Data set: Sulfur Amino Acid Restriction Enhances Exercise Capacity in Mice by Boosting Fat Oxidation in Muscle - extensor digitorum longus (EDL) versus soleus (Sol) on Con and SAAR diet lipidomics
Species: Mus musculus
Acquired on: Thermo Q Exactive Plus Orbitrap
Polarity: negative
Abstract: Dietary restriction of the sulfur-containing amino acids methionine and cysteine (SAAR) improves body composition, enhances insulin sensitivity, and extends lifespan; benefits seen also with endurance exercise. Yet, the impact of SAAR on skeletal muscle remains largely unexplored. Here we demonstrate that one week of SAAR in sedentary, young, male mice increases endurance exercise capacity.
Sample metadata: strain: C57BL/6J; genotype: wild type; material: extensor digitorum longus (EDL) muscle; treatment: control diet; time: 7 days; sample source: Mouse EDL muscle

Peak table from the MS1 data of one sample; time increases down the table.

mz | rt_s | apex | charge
778.595 | 886 | 7.9e5 | 1
770.568 | 886 | 4.9e5 | 1
747.876 | 886 | 3.4e5 | -
453.394 | 886 | 2.6e5 | -
871.573 | 886 | 2.1e5 | 1
640.553 | 886 | 1.7e5 | -
904.284 | 886 | 1.7e5 | -
535.356 | 887 | 8.4e5 | 1
621.474 | 887 | 7.6e5 | 1
926.608 | 887 | 7.1e5 | 1
381.229 | 887 | 5.1e5 | -
830.532 | 887 | 4.8e5 | 1
854.592 | 887 | 3.2e5 | 1
441.250 | 887 | 2.5e5 | -
749.199 | 887 | 2.0e5 | -
788.624 | 887 | 1.7e5 | -
747.686 | 887 | 1.6e5 | -
867.660 | 887 | 1.5e5 | -
341.109 | 887 | 1.4e5 | -
918.622 | 889 | 9.5e5 | 1
369.301 | 889 | 7.6e5 | 1
950.609 | 889 | 7.3e5 | 1
864.578 | 889 | 5.7e5 | 1
728.355 | 889 | 4.3e5 | 1
707.656 | 889 | 2.9e5 | 1
847.578 | 889 | 2.3e5 | -
509.494 | 889 | 1.8e5 | -
523.509 | 889 | 1.5e5 | -
437.379 | 889 | 1.4e5 | -
563.541 | 889 | 1.4e5 | -
835.739 | 889 | 1.4e5 | -
802.595 | 890 | 1.4e6 | 1
720.355 | 890 | 7.7e5 | 1
813.596 | 890 | 6.2e5 | -
819.570 | 890 | 4.7e5 | -
797.602 | 890 | 3.8e5 | 1
551.340 | 890 | 3.2e5 | -
736.529 | 890 | 3.1e5 | -
705.676 | 890 | 2.1e5 | -
751.694 | 890 | 2.1e5 | -
552.343 | 890 | 1.9e5 | -
671.576 | 890 | 1.9e5 | -
692.560 | 890 | 1.9e5 | -
661.614 | 890 | 1.9e5 | -
683.594 | 890 | 1.9e5 | 1
781.544 | 890 | 1.9e5 | -
563.431 | 890 | 1.8e5 | -
804.293 | 890 | 1.6e5 | -
690.649 | 890 | 1.5e5 | -
692.665 | 890 | 1.5e5 | -
587.525 | 890 | 1.4e5 | 1
858.564 | 891 | 4.1e5 | -
712.529 | 891 | 2.3e5 | -
799.689 | 891 | 2.2e5 | 1
579.393 | 891 | 2.2e5 | -
493.463 | 891 | 1.7e5 | -
804.611 | 893 | 1.3e6 | 1
723.505 | 893 | 5.1e5 | -
890.637 | 893 | 4.3e5 | 1
220.147 | 893 | 4.2e5 | -
619.603 | 893 | 3.8e5 | 1
975.716 | 893 | 2.9e5 | 1
627.304 | 893 | 2.1e5 | -
742.667 | 893 | 1.4e5 | -
792.261 | 894 | 1.3e6 | 1
525.415 | 894 | 3.6e5 | -
449.254 | 894 | 3.6e5 | 1
968.418 | 894 | 3.3e5 | -
608.526 | 894 | 2.7e5 | -
966.419 | 894 | 2.6e5 | -
689.646 | 894 | 2.5e5 | -
597.473 | 894 | 1.9e5 | -
874.697 | 894 | 1.7e5 | -
788.413 | 894 | 1.5e5 | -
853.534 | 896 | 1.4e6 | 1
792.232 | 896 | 8.3e5 | -
503.265 | 896 | 5.5e5 | 1
555.535 | 896 | 4.8e5 | -
845.461 | 896 | 4.3e5 | 1
309.174 | 896 | 2.5e5 | -
965.421 | 896 | 2.2e5 | -
673.336 | 896 | 1.7e5 | -
962.418 | 896 | 1.6e5 | -
397.226 | 896 | 1.4e5 | -
930.538 | 896 | 1.4e5 | -
890.465 | 897 | 9.2e5 | 1
674.512 | 897 | 7.8e5 | 1
892.652 | 897 | 4.0e5 | 1
798.545 | 897 | 3.3e5 | 1
700.355 | 897 | 2.3e5 | 1
531.441 | 897 | 2.2e5 | -
970.421 | 897 | 2.0e5 | -
890.593 | 897 | 1.7e5 | -
561.452 | 898 | 7.6e5 | 1
732.332 | 898 | 2.7e5 | 1
967.420 | 898 | 2.3e5 | -
866.467 | 898 | 2.1e5 | -
353.200 | 898 | 2.0e5 | -
599.544 | 898 | 1.8e5 | -
805.727 | 898 | 1.5e5 | -
995.785 | 898 | 1.4e5 | -
767.229 | 900 | 3.1e5 | 1
789.574 | 900 | 2.8e5 | -
686.270 | 900 | 1.6e5 | -
298.156 | 900 | 1.5e5 | -
766.875 | 900 | 1.5e5 | -
737.667 | 900 | 1.5e5 | -
651.629 | 900 | 1.4e5 | -
618.523 | 901 | 8.0e5 | 1
736.532 | 901 | 5.2e5 | 1
775.616 | 901 | 4.6e5 | -
789.801 | 901 | 3.5e5 | -
223.028 | 901 | 3.2e5 | -
463.452 | 901 | 3.0e5 | 1
713.290 | 901 | 2.6e5 | -
829.536 | 901 | 2.4e5 | 1
645.542 | 902 | 1.3e6 | 1
571.497 | 902 | 1.1e6 | 1
710.315 | 902 | 1.1e6 | 1
806.591 | 902 | 9.3e5 | 1
762.634 | 902 | 9.2e5 | -
833.610 | 902 | 9.1e5 | 1
582.547 | 902 | 5.1e5 | 1
603.572 | 902 | 4.6e5 | 1
774.636 | 902 | 3.4e5 | -
515.389 | 902 | 3.0e5 | -
760.305 | 902 | 1.8e5 | -
640.553 | 902 | 1.7e5 | -
495.441 | 902 | 1.4e5 | -
719.656 | 902 | 1.4e5 | -
663.629 | 904 | 1.4e6 | 1
695.505 | 904 | 5.6e5 | 1
866.567 | 904 | 5.2e5 | 1
535.522 | 904 | 4.6e5 | 1
757.611 | 904 | 4.1e5 | -
649.515 | 904 | 3.3e5 | 1
586.497 | 905 | 1.3e6 | 1
671.489 | 905 | 1.0e6 | 1
550.521 | 905 | 8.0e5 | 1
848.541 | 905 | 5.4e5 | 1
730.539 | 905 | 4.4e5 | 1
770.615 | 905 | 4.0e5 | 1
699.600 | 905 | 2.9e5 | -
710.504 | 905 | 2.5e5 | -
824.540 | 905 | 2.4e5 | 1
818.306 | 905 | 2.4e5 | -
664.514 | 905 | 2.3e5 | -
827.618 | 905 | 2.0e5 | -
581.527 | 905 | 1.8e5 | -
696.635 | 905 | 1.6e5 | -
575.431 | 905 | 1.6e5 | -
721.643 | 905 | 1.6e5 | -
835.298 | 907 | 4.6e5 | 1
808.278 | 907 | 4.2e5 | 1
803.615 | 907 | 1.9e5 | -
509.494 | 907 | 1.8e5 | -
505.405 | 907 | 1.6e5 | -
858.623 | 908 | 1.2e6 | 1
874.556 | 908 | 1.1e6 | 1
843.593 | 908 | 1.1e6 | -
795.562 | 908 | 1.0e6 | 1
703.660 | 908 | 8.5e5 | 1
623.490 | 908 | 6.7e5 | 1
828.614 | 908 | 2.8e5 | 1
786.543 | 908 | 2.1e5 | -
777.696 | 908 | 1.9e5 | -
862.593 | 908 | 1.9e5 | -
902.611 | 908 | 1.8e5 | -
681.642 | 908 | 1.6e5 | -
764.524 | 908 | 1.6e5 | -
782.531 | 909 | 8.0e5 | -
840.621 | 909 | 5.8e5 | -
818.593 | 909 | 4.2e5 | 1
762.508 | 909 | 3.4e5 | -
815.591 | 909 | 2.6e5 | -
976.624 | 909 | 2.2e5 | 1
236.105 | 909 | 2.1e5 | -
589.497 | 909 | 2.0e5 | -
952.626 | 909 | 1.7e5 | 1
467.410 | 909 | 1.6e5 | -
299.259 | 909 | 1.4e5 | -
599.318 | 911 | 1.1e6 | 1
878.626 | 911 | 9.4e5 | 1
726.637 | 911 | 9.2e5 | -
493.250 | 911 | 8.2e5 | 1
882.622 | 911 | 7.8e5 | 1
626.338 | 911 | 7.3e5 | 1
493.266 | 911 | 6.9e5 | 1
562.913 | 911 | 5.0e5 | -
852.612 | 911 | 3.3e5 | 1
645.346 | 911 | 2.7e5 | -
631.604 | 911 | 2.7e5 | 1
649.649 | 911 | 2.6e5 | -
617.457 | 911 | 1.9e5 | -
556.539 | 911 | 1.8e5 | -
787.620 | 911 | 1.4e5 | -
623.363 | 911 | 1.4e5 | -
822.578 | 912 | 1.4e6 | 1
849.596 | 912 | 5.4e5 | 1
780.513 | 912 | 3.4e5 | -
781.517 | 912 | 2.9e5 | -
693.387 | 912 | 2.0e5 | -
696.613 | 912 | 1.7e5 | -
247.170 | 912 | 1.6e5 | -
677.333 | 912 | 1.6e5 | -
677.610 | 912 | 1.5e5 | -
609.345 | 912 | 1.5e5 | -
698.604 | 912 | 1.4e5 | -
920.638 | 914 | 1.1e6 | 1
622.477 | 914 | 6.8e5 | -
832.607 | 914 | 5.4e5 | -
819.658 | 914 | 5.3e5 | 1
605.588 | 914 | 3.8e5 | 1
850.557 | 914 | 2.7e5 | 1
629.129 | 914 | 2.1e5 | -
291.160 | 914 | 2.0e5 | -
693.553 | 914 | 1.5e5 | -
808.546 | 915 | 9.0e5 | 1
683.195 | 915 | 7.0e5 | 1
772.584 | 915 | 3.8e5 | -
627.132 | 915 | 3.7e5 | -
509.457 | 915 | 3.0e5 | -
854.626 | 915 | 2.7e5 | 1
549.525 | 915 | 2.1e5 | -
842.568 | 916 | 6.2e5 | -
814.601 | 916 | 3.9e5 | -
886.557 | 916 | 3.8e5 | 1
677.645 | 916 | 3.8e5 | 1
761.701 | 916 | 3.1e5 | -
856.652 | 916 | 3.0e5 | 1
725.923 | 916 | 2.2e5 | -
857.592 | 916 | 1.9e5 | -
831.556 | 916 | 1.6e5 | -
692.559 | 916 | 1.6e5 | -
814.641 | 918 | 1.0e6 | 1
437.436 | 918 | 8.6e5 | 1
729.615 | 918 | 4.0e5 | -
695.631 | 918 | 3.7e5 | 1
951.676 | 918 | 2.4e5 | 1
995.785 | 918 | 1.8e5 | -
771.662 | 919 | 9.9e5 | 1
636.558 | 919 | 8.4e5 | 1
745.609 | 919 | 6.7e5 | -
817.613 | 919 | 5.8e5 | -
790.593 | 919 | 5.4e5 | 1
746.640 | 919 | 4.4e5 | -
733.708 | 919 | 4.1e5 | 1
605.457 | 919 | 3.3e5 | 1
639.533 | 919 | 3.3e5 | -
592.530 | 919 | 3.2e5 | -
673.505 | 919 | 2.8e5 | -
791.712 | 919 | 2.7e5 | -
758.616 | 919 | 2.4e5 | -
717.676 | 919 | 1.7e5 | -
757.647 | 919 | 1.6e5 | -
541.520 | 919 | 1.5e5 | -
656.583 | 919 | 1.5e5 | -
615.557 | 919 | 1.4e5 | -
756.556 | 920 | 7.7e5 | 1
837.541 | 920 | 7.4e5 | 1
775.248 | 920 | 7.4e5 | 1
874.472 | 920 | 2.6e5 | 1
835.626 | 920 | 2.2e5 | -
507.478 | 920 | 2.2e5 | -
815.561 | 920 | 2.1e5 | -
808.605 | 920 | 2.1e5 | 1
760.310 | 920 | 1.9e5 | -
914.538 | 920 | 1.7e5 | -
855.551 | 920 | 1.6e5 | -
460.330 | 920 | 1.6e5 | -
819.744 | 920 | 1.5e5 | -
620.606 | 920 | 1.5e5 | -
634.542 | 922 | 1.1e6 | 1
831.660 | 922 | 1.0e6 | 1
716.602 | 922 | 1.0e6 | -
773.860 | 922 | 8.6e5 | 1
787.656 | 922 | 5.4e5 | 1
775.211 | 922 | 3.9e5 | -
608.453 | 922 | 3.4e5 | -
637.517 | 922 | 3.1e5 | -
758.961 | 922 | 2.4e5 | -
791.846 | 922 | 2.0e5 | -
730.618 | 922 | 2.0e5 | -
833.760 | 922 | 1.9e5 | -
581.435 | 922 | 1.9e5 | -
822.644 | 922 | 1.4e5 | -
679.636 | 923 | 8.5e5 | 1
977.730 | 923 | 5.3e5 | 1
889.702 | 923 | 4.7e5 | -
882.667 | 923 | 4.5e5 | -
683.596 | 923 | 2.6e5 | 1
885.642 | 923 | 2.0e5 | 1
629.572 | 923 | 1.9e5 | -
725.640 | 923 | 1.9e5 | -
393.373 | 923 | 1.9e5 | -
966.762 | 923 | 1.8e5 | -
955.843 | 923 | 1.8e5 | -
723.543 | 923 | 1.6e5 | -
749.559 | 925 | 7.4e5 | -
771.521 | 925 | 6.2e5 | -
647.635 | 925 | 5.3e5 | 1
832.503 | 925 | 2.1e5 | 1
830.570 | 925 | 1.7e5 | -
677.434 | 926 | 9.9e5 | 1
282.280 | 926 | 1.6e5 | -
938.550 | 926 | 1.5e5 | -
832.547 | 927 | 7.1e5 | 1
826.557 | 927 | 6.3e5 | 1
625.036 | 927 | 4.2e5 | 1
844.652 | 927 | 1.7e5 | -
686.571 | 929 | 5.4e5 | 1
858.721 | 929 | 3.8e5 | 1
609.559 | 929 | 3.1e5 | -
710.593 | 929 | 2.5e5 | 1
591.535 | 929 | 1.5e5 | -
848.593 | 929 | 1.5e5 | -
529.426 | 930 | 1.2e6 | 1
654.568 | 930 | 1.1e6 | 1
876.712 | 930 | 8.6e5 | -
920.637 | 930 | 8.4e5 | 1
668.547 | 930 | 7.6e5 | 1
705.553 | 930 | 6.3e5 | -
986.769 | 930 | 6.2e5 | 1
682.562 | 930 | 4.7e5 | 1
696.578 | 930 | 3.8e5 | -
722.526 | 930 | 3.5e5 | -
763.717 | 930 | 3.5e5 | 1
688.553 | 930 | 3.4e5 | 1
696.486 | 930 | 3.0e5 | -
694.601 | 930 | 2.8e5 | -
668.582 | 930 | 2.8e5 | -
308.296 | 930 | 2.7e5 | -
840.659 | 930 | 2.3e5 | -
846.793 | 930 | 2.2e5 | -
564.966 | 930 | 2.1e5 | -
649.555 | 930 | 2.0e5 | -
954.642 | 930 | 2.0e5 | -
629.042 | 930 | 1.8e5 | -
643.496 | 930 | 1.7e5 | -
733.497 | 930 | 1.7e5 | -
601.990 | 930 | 1.6e5 | -
820.776 | 932 | 1.3e6 | 1
624.044 | 932 | 1.2e6 | -
848.808 | 932 | 1.2e6 | 1
599.489 | 932 | 8.2e5 | -
650.554 | 932 | 7.7e5 | 1
706.561 | 932 | 6.8e5 | 1
640.552 | 932 | 5.1e5 | 1
696.613 | 932 | 2.8e5 | -
805.617 | 932 | 2.5e5 | -
671.542 | 932 | 1.6e5 | -
857.676 | 933 | 1.2e6 | -
932.317 | 933 | 7.6e5 | 1
777.255 | 933 | 2.0e5 | -
682.603 | 933 | 2.0e5 | -
590.533 | 933 | 1.4e5 | -
517.405 | 934 | 8.0e5 | 1
627.304 | 934 | 6.5e5 | 1
806.627 | 934 | 5.9e5 | -
876.574 | 934 | 5.7e5 | 1
946.917 | 934 | 5.2e5 | 1
567.281 | 934 | 4.7e5 | -
816.657 | 934 | 3.1e5 | 1
653.527 | 937 | 9.9e5 | 1
830.692 | 937 | 6.3e5 | 1
839.558 | 937 | 3.6e5 | -
940.565 | 937 | 2.2e5 | 1
817.580 | 937 | 2.1e5 | -
718.614 | 938 | 9.5e5 | -
890.729 | 938 | 7.8e5 | 1
701.614 | 938 | 6.7e5 | 1
877.714 | 938 | 6.3e5 | -
862.696 | 938 | 5.5e5 | 1
904.742 | 938 | 5.4e5 | 1
748.387 | 938 | 4.8e5 | 1
491.484 | 938 | 4.7e5 | -
807.631 | 938 | 3.6e5 | -
263.950 | 938 | 3.4e5 | -
691.662 | 938 | 3.3e5 | -
652.529 | 938 | 3.1e5 | -
773.533 | 938 | 2.5e5 | -
651.477 | 940 | 1.3e6 | 1
860.639 | 940 | 1.2e6 | -
377.086 | 940 | 1.2e6 | -
702.579 | 940 | 1.1e6 | 1
691.556 | 940 | 9.5e5 | 1
869.646 | 940 | 9.1e5 | 1
764.561 | 940 | 8.1e5 | 1
672.487 | 940 | 6.7e5 | 1
675.560 | 940 | 6.2e5 | 1
900.572 | 940 | 5.9e5 | 1
922.653 | 940 | 5.8e5 | 1
404.105 | 940 | 5.4e5 | -
898.652 | 940 | 5.2e5 | 1
804.614 | 940 | 5.1e5 | -
236.105 | 940 | 5.0e5 | -
740.561 | 940 | 5.0e5 | -
836.638 | 940 | 4.6e5 | 1
309.102 | 940 | 4.5e5 | -
481.426 | 940 | 4.4e5 | -
